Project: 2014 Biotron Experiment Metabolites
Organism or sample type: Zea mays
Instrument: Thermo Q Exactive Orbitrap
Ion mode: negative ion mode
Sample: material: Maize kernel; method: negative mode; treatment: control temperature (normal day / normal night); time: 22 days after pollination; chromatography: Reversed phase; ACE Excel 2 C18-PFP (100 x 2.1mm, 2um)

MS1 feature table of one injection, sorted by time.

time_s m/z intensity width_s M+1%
793 129.0194 4.0e4 65 -
794 312.2262 6.2e4 11 -
794 702.3125 3.1e4 6 -
794 379.2094 4.6e4 13 -
796 87.0082 1.8e5 15 -
796 361.1635 9.0e4 7 18
796 112.9546 4.6e4 5 -
797 285.2068 8.6e4 6 19
798 266.1028 1.8e5 5 12
798 112.9600 3.1e4 8 -
798 96.9597 1.5e5 21 -
798 183.9917 3.5e4 105 -
799 223.1340 3.2e4 4 -
799 559.3122 6.5e4 4 36
799 112.9533 5.2e4 8 -
800 295.2272 8.4e4 8 -
800 768.2934 1.9e5 7 32
801 836.2793 7.2e4 7 -
801 616.3018 5.2e4 6 -
801 694.2878 3.4e4 6 44
801 279.1634 1.6e5 6 18
801 622.2891 8.4e4 7 28
801 277.1807 7.2e4 4 21
801 413.1556 3.2e4 6 -
801 554.3011 2.1e5 6 29
801 796.5130 4.8e4 3 40
801 239.0675 3.2e4 5 -
802 140.9861 1.5e5 20 -
802 690.2757 3.8e4 7 43
802 701.3075 1.8e5 6 23
802 556.2981 6.6e4 6 34
802 356.2438 3.4e4 6 -
803 452.2782 3.5e5 4 24
803 313.2386 2.5e5 7 -
803 421.1883 1.1e5 5 23
803 520.2669 6.6e4 4 32
803 504.3105 6.3e4 7 41
803 113.0165 4.4e4 3 -
803 727.4027 3.8e4 4 -
803 489.1742 3.2e4 3 -
